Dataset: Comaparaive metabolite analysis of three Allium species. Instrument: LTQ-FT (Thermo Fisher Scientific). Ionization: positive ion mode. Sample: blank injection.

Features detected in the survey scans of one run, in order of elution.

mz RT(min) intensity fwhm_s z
829.855 3.84 3.9e3 9 -
829.411 3.89 7.1e3 9 -
609.196 3.89 5.5e3 43 -
1114.593 3.89 5.1e3 12 -
311.005 3.89 5.0e3 28 -
810.270 3.89 4.7e3 19 -
1217.601 3.91 8.2e3 22 -
1101.768 3.91 5.7e3 10 -
267.953 3.91 4.8e3 7 -
309.993 3.94 2.5e4 15 -
609.182 3.96 4.3e3 9 -
553.605 3.99 5.9e3 12 -
311.991 4.01 2.2e4 20 -
810.507 4.01 6.3e3 29 -
829.359 4.01 6.3e3 13 -
267.948 4.01 4.3e3 15 -
810.321 4.04 1.1e4 32 -
1361.708 4.09 7.7e3 53 -
1254.539 4.11 1.2e4 42 -
1140.621 4.11 8.2e3 25 -
829.344 4.11 7.4e3 18 2
1101.668 4.18 2.7e4 67 -
609.212 4.18 1.0e4 64 -
380.033 4.21 3.7e4 7 -
415.449 4.21 2.5e4 13 -
541.282 4.21 2.0e4 7 -
1141.662 4.21 1.7e4 47 -
571.329 4.21 1.7e4 18 -
269.948 4.21 1.7e4 7 -
810.783 4.21 1.2e4 40 -
810.295 4.21 1.2e4 26 1
378.041 4.21 1.1e4 15 -
810.483 4.21 8.7e3 25 -
810.764 4.21 8.5e3 25 -
818.899 4.21 7.8e3 22 -
570.819 4.21 7.1e3 50 -
821.398 4.23 1.6e4 18 -
1101.735 4.23 1.1e4 23 1
267.952 4.28 4.6e4 13 -
313.992 4.31 2.3e4 45 -
609.313 4.31 2.3e4 22 1
553.584 4.31 1.2e4 12 -
235.178 4.33 2.6e4 26 -
641.272 4.33 2.0e4 16 -
607.266 4.33 2.0e4 23 -
830.895 4.33 1.9e4 13 -
811.879 4.33 1.9e4 13 -
1362.771 4.33 1.7e4 22 -
810.806 4.33 1.5e4 4 -
829.876 4.33 1.4e4 20 -
548.271 4.33 1.2e4 32 -
810.509 4.33 1.2e4 15 -
1335.882 4.33 1.1e4 12 -
540.604 4.33 9.6e3 18 -
267.948 4.33 7.8e3 10 -
810.270 4.33 6.8e3 13 -
1081.224 4.35 1.9e4 63 -
1220.570 4.35 1.1e4 6 -
822.400 4.45 8.9e3 13 -
311.991 4.48 1.8e4 6 -
553.931 4.50 2.8e4 12 -
269.948 4.50 1.3e4 28 -
1254.540 4.50 1.2e4 15 -
1080.857 4.50 5.1e3 13 -
1114.520 4.52 1.0e4 15 -
307.989 4.52 6.7e3 12 -
608.269 4.55 8.8e3 12 -
309.986 4.55 6.2e3 25 -
1118.691 4.55 5.0e3 15 -
1220.572 4.57 7.7e3 9 -
1116.564 4.60 1.1e4 15 -
829.374 4.62 1.8e4 51 -
312.999 4.65 2.7e4 48 -
313.992 4.65 2.4e4 7 -
547.937 4.65 1.8e4 104 -
834.912 4.65 1.6e4 48 -
1361.210 4.65 1.0e4 37 -
268.954 4.65 8.9e3 18 -
811.387 4.67 5.0e4 12 -
810.971 4.67 3.0e4 6 -
811.877 4.67 2.8e4 6 -
553.932 4.67 2.6e4 16 -
811.343 4.67 2.4e4 25 -
415.198 4.67 2.3e4 10 2
378.040 4.67 2.0e4 7 -
821.897 4.67 1.9e4 9 -
814.990 4.67 1.8e4 89 -
809.730 4.67 1.7e4 7 -
810.321 4.67 1.7e4 32 -
812.921 4.67 1.7e4 26 -
1104.711 4.67 1.4e4 13 -
540.605 4.67 1.1e4 10 -
1219.519 4.67 1.0e4 7 -
609.220 4.70 1.1e4 32 -
609.329 4.70 8.6e3 35 -
378.029 4.70 6.0e3 57 -
812.996 4.72 6.4e3 15 -
1125.653 4.72 4.0e3 19 -
570.326 4.74 5.3e4 47 1
380.033 4.74 4.4e4 13 -
415.450 4.74 2.2e4 12 -
379.039 4.74 2.1e4 45 -
830.897 4.74 1.6e4 40 -
1115.023 4.74 1.5e4 26 2
553.589 4.74 1.4e4 15 -
818.399 4.74 1.1e4 4 2
553.273 4.74 1.1e4 18 -
822.409 4.74 1.1e4 9 -
570.819 4.74 1.0e4 10 -
608.269 4.74 1.0e4 23 -
540.940 4.74 7.7e3 20 -
810.498 4.74 7.5e3 19 -
810.270 4.74 6.9e3 18 -
843.435 4.74 5.8e3 9 -
269.948 4.77 1.4e4 20 -
579.272 4.79 1.5e4 28 -
1218.603 4.79 7.1e3 45 -
310.002 4.82 4.3e4 6 -
820.156 4.82 9.4e3 19 -
235.183 4.87 2.9e4 10 -
810.796 4.87 7.5e3 31 -
1186.660 4.89 1.2e4 31 -
810.519 4.89 7.6e3 12 -
570.318 4.89 7.1e3 31 -
818.398 4.91 5.3e3 7 -
1254.541 4.94 8.1e3 13 -
267.951 4.96 4.4e4 15 -
829.876 4.96 1.1e4 19 -
810.483 4.96 8.9e3 12 -
1116.560 4.96 8.4e3 23 -
236.184 4.99 4.3e4 41 -
309.993 4.99 2.6e4 26 -
609.198 4.99 4.9e3 13 -
1219.522 5.01 5.7e3 10 -
810.724 5.01 4.9e3 12 -
380.033 5.04 2.8e4 7 -
821.408 5.06 2.3e4 31 -
313.992 5.06 1.8e4 26 -
810.283 5.06 9.2e3 15 -
311.991 5.09 1.7e4 18 -
415.449 5.09 1.5e4 31 -
548.271 5.11 1.3e4 26 -
609.183 5.11 4.0e3 16 -
570.819 5.13 7.7e3 13 -
1125.646 5.13 4.8e3 16 -
1119.732 5.16 1.1e4 26 -
818.397 5.16 6.4e3 9 -
829.344 5.18 5.4e3 25 2
265.954 5.21 4.5e4 7 -
811.888 5.21 9.2e3 31 -
829.333 5.21 5.6e3 7 -
811.841 5.21 3.5e3 12 -
1080.223 5.23 1.4e4 22 -
818.901 5.23 7.8e3 9 -
609.313 5.26 2.1e4 19 -
820.402 5.28 7.3e3 10 -
1123.719 5.28 6.6e3 9 -
313.992 5.31 1.6e4 12 -
309.986 5.31 6.8e3 35 -
265.954 5.33 5.0e4 12 -
540.604 5.33 1.1e4 12 -
810.483 5.33 6.8e3 6 -
570.315 5.33 5.6e3 16 -
984.315 5.35 1.7e4 41 -
1141.662 5.35 1.5e4 62 -
810.320 5.35 9.3e3 19 -
829.410 5.35 8.9e3 16 -
309.993 5.38 2.2e4 9 -
1103.673 5.38 8.3e3 88 -
380.033 5.40 3.6e4 44 1
1124.651 5.40 1.4e4 101 -
611.311 5.43 4.2e3 22 -
310.001 5.45 3.6e4 4 -
609.220 5.48 9.0e3 13 -
1115.524 5.48 8.5e3 21 -
570.818 5.48 4.0e3 16 -
1254.542 5.50 1.4e4 40 -
1360.705 5.50 6.3e3 18 -
1185.654 5.53 1.3e4 46 -
378.040 5.57 6.4e3 16 -
380.029 5.57 4.0e3 12 -
236.184 5.60 4.7e4 22 -
609.313 5.62 2.8e4 15 1
313.992 5.62 2.5e4 15 -
609.231 5.62 1.8e4 13 -
821.406 5.62 1.8e4 31 2
553.272 5.62 1.1e4 21 -
266.957 5.62 1.0e4 27 -
810.282 5.62 9.3e3 35 -
304.634 5.62 8.6e3 25 -
609.199 5.62 7.9e3 21 -
609.183 5.62 7.1e3 25 -
1118.688 5.62 4.8e3 16 -
308.010 5.62 4.5e3 15 -
308.999 5.65 6.5e3 19 -
608.269 5.67 7.3e3 50 -
843.439 5.67 5.6e3 19 -
309.994 5.70 4.9e4 19 -
822.403 5.72 8.0e3 25 -
236.185 5.75 3.8e4 9 -
810.500 5.75 8.0e3 21 -
311.985 5.75 4.8e3 10 -
307.997 5.77 3.8e4 35 -
313.992 5.80 2.3e4 9 -
829.375 5.80 1.9e4 15 2
415.198 5.80 1.7e4 27 -
540.605 5.80 1.1e4 22 -
236.184 5.82 4.7e4 9 -
553.932 5.82 2.3e4 34 -
810.271 5.82 6.7e3 27 -
609.328 5.82 6.1e3 19 -
829.358 5.82 5.8e3 21 2
1123.761 5.82 5.4e3 21 -
553.589 5.85 1.1e4 31 -
1361.209 5.85 8.4e3 59 -
821.410 5.87 1.6e4 22 -
269.948 5.87 1.4e4 65 -
540.939 5.87 8.0e3 9 -
811.960 5.87 6.5e3 10 -
548.263 5.87 5.4e3 13 -
313.992 5.89 2.5e4 18 -
810.295 5.89 1.2e4 16 -
810.488 5.89 8.2e3 18 2
1080.223 5.92 2.3e4 32 -
821.901 5.92 1.6e4 12 -
553.253 5.92 1.6e4 12 -
816.988 5.92 1.6e4 93 -
547.937 5.92 1.5e4 6 3
1362.767 5.92 1.4e4 7 -
541.283 5.92 1.3e4 15 -
834.912 5.92 1.1e4 52 -
1186.659 5.92 1.1e4 35 -
810.284 5.92 9.2e3 12 -
570.819 5.92 8.9e3 21 -
312.004 5.92 7.6e3 31 -
311.006 5.92 6.5e3 15 -
810.757 5.92 5.7e3 13 -
415.450 5.94 1.4e4 44 -
1495.661 5.94 1.0e4 10 -
1116.564 5.94 9.1e3 35 -
1361.710 5.94 7.6e3 50 -
307.994 5.99 1.9e4 31 -
986.313 5.99 1.4e4 249 -
810.796 5.99 8.3e3 18 -
1219.522 6.02 6.3e3 24 -
1140.622 6.04 6.0e3 10 -
236.184 6.07 4.4e4 7 -
821.912 6.07 1.4e4 7 -
1114.520 6.09 1.1e4 38 -
265.951 6.09 4.5e3 13 -
1101.773 6.14 2.0e4 5 -
394.346 6.17 6.6e3 18 -
810.999 6.17 5.1e3 10 -
227.983 6.23 4.4e4 23 -
259.050 6.23 2.4e4 11 -
232.980 6.26 2.5e4 22 -
249.206 6.29 3.4e4 9 -
224.013 6.32 5.7e3 20 -
195.087 6.35 2.2e4 9 -
306.999 6.35 1.7e4 14 -
445.119 6.35 1.6e4 14 -
610.293 6.35 1.5e4 11 -
326.048 6.38 1.4e4 32 -
152.128 6.38 1.1e4 29 -
685.185 6.41 1.1e4 16 -
297.014 6.41 1.1e4 25 -
207.159 6.44 1.0e4 41 -
324.207 6.47 1.3e4 25 -
378.025 6.50 1.2e4 44 -
589.260 6.50 8.6e3 9 -
390.111 6.56 2.4e4 50 -
292.017 6.56 2.0e4 29 -
182.985 6.56 1.6e4 31 -
198.185 6.56 1.4e4 41 -
223.063 6.56 1.0e4 18 -
480.163 6.56 1.0e4 13 -
274.009 6.59 1.3e4 20 -
294.264 6.62 2.0e4 23 -
812.417 6.62 1.4e4 25 -
104.167 6.62 1.2e4 22 -
227.975 6.62 1.1e4 25 -
228.990 6.62 1.0e4 14 -
195.088 6.65 2.8e4 30 -
391.108 6.65 1.6e4 51 -
287.221 6.65 9.5e3 29 -
537.139 6.65 8.4e3 14 -
250.992 6.65 7.5e3 11 -
315.093 6.68 4.5e4 57 -
332.119 6.68 3.1e4 43 -
232.980 6.68 2.8e4 14 -
465.126 6.68 2.5e4 72 -
268.061 6.68 1.3e4 20 -
278.985 6.71 2.0e4 39 -
610.183 6.71 6.8e3 27 -
241.074 6.74 2.0e4 25 -
182.985 6.74 1.9e4 9 -
482.153 6.74 1.9e4 38 -
381.017 6.74 1.0e4 20 -
610.302 6.74 6.7e3 18 -
558.919 6.77 1.3e4 11 -
274.001 6.77 7.4e3 20 -
702.211 6.80 1.5e4 14 -
381.035 6.80 1.2e4 20 -
227.983 6.83 5.0e4 36 -
224.011 6.86 4.7e4 12 -
306.999 6.86 3.7e4 21 -
558.584 6.86 1.6e4 27 -
611.167 6.89 3.1e4 73 -
228.990 6.89 1.5e4 7 -
294.264 6.92 3.1e4 23 -
218.982 6.92 3.0e4 23 -
250.209 6.92 1.4e4 12 -
1103.695 6.92 1.3e4 14 -
391.284 6.95 2.9e4 50 -
267.236 6.95 1.9e4 21 -
407.137 6.98 2.0e4 36 -
214.000 6.98 1.3e4 26 -
537.158 6.98 9.1e3 34 -
538.147 7.03 2.9e4 34 -
378.025 7.03 1.5e4 7 -
470.356 7.03 1.3e4 23 -
198.185 7.07 1.3e4 12 -
205.003 7.09 2.2e4 37 -
115.087 7.12 1.7e4 25 -
241.074 7.15 1.5e4 43 -
407.137 7.24 2.0e4 55 -
378.025 7.24 1.2e4 84 -
266.228 7.30 9.9e3 41 -
224.185 7.33 2.1e4 96 -
324.207 7.33 1.3e4 16 -
195.087 7.36 2.8e4 25 -
224.011 7.39 4.4e4 11 -
267.236 7.39 1.6e4 48 -
1147.751 7.42 1.3e4 17 -
629.192 7.45 1.6e4 100 -
610.260 7.45 1.1e4 57 -
508.188 7.51 2.6e4 186 -
376.029 7.51 2.0e4 72 -
259.061 7.51 1.9e4 32 -
381.035 7.54 1.8e4 84 -
482.153 7.57 2.4e4 79 -
558.920 7.57 1.9e4 9 -
224.011 7.60 3.7e4 9 -
810.431 7.60 1.9e4 45 -
810.891 7.60 1.5e4 54 -
304.248 7.60 1.4e4 11 -
810.949 7.60 9.2e3 20 -
256.006 7.63 1.2e4 18 -
265.001 7.63 9.7e3 26 -
311.030 7.66 2.3e4 28 -
205.003 7.66 1.2e4 13 -
214.003 7.69 4.6e4 39 -
481.156 7.69 2.9e4 117 -
297.014 7.69 2.4e4 9 -
470.356 7.69 1.4e4 37 -
554.175 7.72 5.3e4 728 1
274.006 7.72 5.1e4 9 -
702.212 7.72 1.5e4 13 -
224.012 7.75 4.1e4 13 -
656.226 7.75 1.4e4 13 -
434.169 7.75 1.1e4 26 -
628.194 7.79 4.0e4 242 -
195.088 7.79 3.0e4 30 -
198.185 7.79 1.9e4 68 -
408.134 7.79 1.3e4 13 -
241.074 7.79 8.9e3 35 -
610.302 7.79 6.0e3 21 -
250.990 7.82 4.4e4 11 -
1495.664 7.82 1.5e4 48 -
224.009 7.82 6.6e3 21 -
224.186 7.85 2.1e4 70 -
236.164 7.85 1.6e4 73 -
463.136 7.85 7.2e3 55 -
297.014 7.88 3.5e4 32 -
320.030 7.88 1.8e4 11 -
182.985 7.91 2.0e4 43 -
818.911 7.91 1.1e4 9 -
274.001 7.91 1.1e4 23 -
1146.750 7.95 1.4e4 35 -
480.163 7.95 8.3e3 17 -
275.006 7.95 7.0e3 26 -
227.983 7.98 2.8e4 21 -
268.061 7.98 2.1e4 41 -
292.017 7.98 1.2e4 26 -
811.435 7.98 1.2e4 30 -
287.221 8.01 9.0e3 11 -
376.032 8.01 8.4e3 32 -
228.990 8.01 8.2e3 40 -
463.116 8.01 6.5e3 24 -
325.009 8.01 6.3e3 9 -
224.012 8.04 3.8e4 29 -
232.980 8.04 3.6e4 23 -
609.299 8.04 1.9e4 50 -
294.264 8.07 3.5e4 98 -
556.172 8.07 2.1e4 22 -
1120.727 8.07 1.4e4 93 -
391.108 8.07 5.4e3 7 -
350.915 8.10 9.0e3 17 -
382.029 8.10 8.0e3 7 -
249.207 8.13 3.2e4 13 -
